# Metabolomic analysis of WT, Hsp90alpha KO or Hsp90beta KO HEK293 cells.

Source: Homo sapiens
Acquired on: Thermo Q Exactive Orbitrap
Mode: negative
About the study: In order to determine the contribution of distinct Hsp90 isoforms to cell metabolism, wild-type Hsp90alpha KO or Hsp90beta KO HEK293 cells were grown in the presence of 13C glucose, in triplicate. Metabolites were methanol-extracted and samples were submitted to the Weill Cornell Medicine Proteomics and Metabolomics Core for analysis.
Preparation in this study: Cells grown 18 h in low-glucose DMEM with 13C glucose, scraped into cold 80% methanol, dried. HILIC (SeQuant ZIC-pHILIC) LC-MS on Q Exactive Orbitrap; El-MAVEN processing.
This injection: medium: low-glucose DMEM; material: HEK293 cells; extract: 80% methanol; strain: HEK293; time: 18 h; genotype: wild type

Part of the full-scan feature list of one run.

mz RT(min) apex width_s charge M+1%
167.071 17.40 3.7e4 19 - -
91.004 17.40 3.4e4 77 - -
138.015 17.40 3.3e4 47 - -
216.928 17.42 2.6e5 24 - -
96.960 17.42 3.8e4 17 - -
358.940 17.42 3.4e4 23 - -
164.047 17.45 2.1e5 313 - -
116.973 17.45 1.4e5 24 - -
246.981 17.45 1.0e5 22 - -
263.012 17.45 7.7e4 19 - -
336.887 17.45 6.2e4 21 - -
164.998 17.45 5.4e4 69 - -
342.979 17.45 4.0e4 21 - -
200.955 17.45 3.6e4 22 - -
328.984 17.45 3.6e4 18 - -
105.019 17.47 3.0e5 370 - -
261.017 17.47 8.4e4 32 - -
328.925 17.47 6.2e4 26 - -
164.957 17.47 5.5e4 22 - -
283.029 17.47 4.5e4 27 - -
280.921 17.47 3.8e4 19 - -
374.961 17.47 3.3e4 19 - -
142.996 17.47 3.3e4 26 - -
127.001 17.49 2.4e5 77 - -
256.991 17.49 1.2e5 109 - -
207.009 17.49 8.0e4 91 - -
292.958 17.49 7.7e4 26 - -
119.031 17.49 4.2e4 29 - -
258.913 17.49 4.1e4 18 - -
387.026 17.49 3.2e4 23 - -
280.962 17.49 3.2e4 17 - -
322.973 17.49 3.1e4 21 - -
213.113 17.49 3.0e4 36 - -
96.970 19.55 2.1e5 4 - -
217.003 19.55 1.8e5 4 - -
75.009 19.55 1.3e5 3 - -
201.026 19.55 7.3e4 4 - -
133.014 19.64 2.5e5 21 1 4
114.020 19.64 5.1e4 8 - -
103.004 19.69 4.9e4 8 - -
102.020 19.69 4.7e4 7 - -
117.019 19.71 2.9e5 22 1 4
98.025 19.71 2.4e5 14 - -
75.009 19.71 2.0e5 7 - -
283.264 19.71 1.6e5 6 - -
255.233 19.71 1.6e5 8 - -
113.036 19.71 5.4e4 7 - -
85.004 19.71 4.0e4 10 - -
83.025 19.74 1.9e5 7 - -
138.020 19.76 8.2e4 7 - -
146.966 19.78 1.1e5 11 - -
181.947 19.78 5.7e4 12 - -
174.992 19.78 3.8e4 11 - -
119.035 19.81 3.6e5 4 - -
96.970 19.81 3.3e5 4 - -
72.993 19.81 1.0e5 4 - -
103.004 19.81 1.0e5 6 - -
84.009 19.81 1.0e5 6 - -
112.986 19.81 9.3e4 6 - -
102.020 19.81 9.1e4 11 - -
97.041 19.81 7.7e4 6 - -
88.988 19.81 7.1e4 6 - -
109.041 19.81 6.3e4 10 - -
96.009 19.81 5.8e4 6 - -
155.002 19.81 5.8e4 4 - -
107.025 19.81 4.9e4 6 - -
87.009 19.81 4.7e4 11 - -
100.004 19.81 4.7e4 7 - -
136.052 19.81 4.0e4 14 - -
74.025 19.81 3.9e4 6 - -
112.004 19.81 3.5e4 17 - -
90.020 19.81 3.2e4 6 - -
119.035 19.90 4.1e5 4 1 5
96.970 19.90 3.7e5 4 - -
106.041 19.90 8.8e4 10 - -
155.002 19.90 5.1e4 4 - -
141.031 19.90 3.2e4 17 - -
138.020 19.97 9.4e4 12 - -
114.020 19.99 1.9e5 4 - -
112.004 19.99 5.8e4 4 - -
119.025 19.99 3.8e4 5 - -
99.020 20.06 4.1e5 5 - -
90.010 20.06 4.0e5 7 - -
95.025 20.06 3.7e5 8 - -
107.025 20.06 3.4e5 8 1 5
84.009 20.06 3.3e5 8 - -
108.020 20.06 3.3e5 7 - -
122.036 20.06 3.2e5 5 - -
72.993 20.06 3.2e5 12 - -
91.030 20.06 3.1e5 8 - -
102.020 20.06 2.8e5 8 - -
86.025 20.06 2.4e5 8 - -
93.009 20.06 2.3e5 5 - -
96.009 20.06 2.3e5 11 - -
80.002 20.06 2.1e5 7 - -
74.025 20.06 1.9e5 12 - -
103.004 20.06 1.8e5 8 - -
82.030 20.06 1.7e5 8 - -
100.999 20.06 1.6e5 12 - -
100.004 20.06 1.6e5 8 - -
88.988 20.06 1.6e5 5 - -
88.004 20.06 1.6e5 8 - -
97.004 20.06 1.5e5 7 - -
104.025 20.06 1.4e5 5 - -
82.017 20.06 1.2e5 7 - -
87.009 20.06 1.2e5 8 - -
94.005 20.06 1.1e5 7 - -
89.015 20.06 1.0e5 8 - -
89.024 20.06 9.8e4 9 - -
107.013 20.06 9.5e4 7 - -
103.015 20.06 8.8e4 8 - -
103.018 20.06 8.2e4 5 - -
118.015 20.06 7.7e4 13 - -
84.028 20.06 7.5e4 12 - -
107.036 20.06 7.1e4 5 - -
101.036 20.06 7.0e4 9 - -
79.030 20.06 6.8e4 7 - -
87.020 20.06 6.8e4 7 - -
155.002 20.06 6.2e4 9 - -
83.001 20.06 6.2e4 7 - -
101.024 20.06 5.9e4 7 - -
96.033 20.06 5.3e4 13 - -
105.046 20.06 4.9e4 7 - -
100.040 20.06 4.9e4 13 - -
117.031 20.06 4.8e4 11 - -
94.041 20.06 4.7e4 7 - -
102.010 20.06 4.5e4 8 - -
91.004 20.06 4.5e4 12 - -
79.018 20.06 4.1e4 7 - -
80.025 20.06 3.6e4 11 - -
103.999 20.06 3.4e4 8 - -
131.046 20.06 3.4e4 7 - -
96.020 20.06 3.3e4 13 - -
105.009 20.06 3.0e4 7 - -
217.003 20.12 1.5e5 15 - -
130.028 20.12 5.4e4 13 - -
172.958 20.12 5.3e4 13 - -
128.013 20.12 4.9e4 9 - -
234.976 20.12 4.3e4 12 - -
201.026 20.12 4.3e4 9 - -
231.978 20.12 3.9e4 12 - -
174.947 20.12 3.6e4 7 - -
195.052 20.12 3.4e4 11 - -
233.155 20.12 3.3e4 15 - -
158.036 20.12 3.2e4 11 - -
131.036 20.14 3.8e5 15 - -
119.025 20.14 1.8e5 13 - -
147.031 20.14 1.3e5 13 - -
194.989 20.14 9.9e4 11 - -
168.989 20.14 9.9e4 12 - -
194.057 20.14 9.6e4 12 - -
143.037 20.14 9.2e4 11 - -
176.047 20.14 7.3e4 12 - -
144.044 20.14 7.1e4 12 - -
179.034 20.14 7.0e4 8 - -
145.016 20.14 6.5e4 12 - -
194.946 20.14 5.7e4 11 - -
230.986 20.14 5.5e4 8 - -
244.049 20.14 5.5e4 8 - -
183.041 20.14 5.4e4 15 - -
119.049 20.14 5.3e4 15 - -
131.013 20.14 5.1e4 8 - -
128.961 20.14 5.0e4 8 - -
131.046 20.14 5.0e4 5 - -
221.068 20.14 4.7e4 11 - -
180.989 20.14 4.4e4 13 - -
163.026 20.14 4.4e4 12 - -
190.062 20.14 4.1e4 11 - -
175.025 20.14 3.8e4 8 - -
206.057 20.14 3.5e4 11 - -
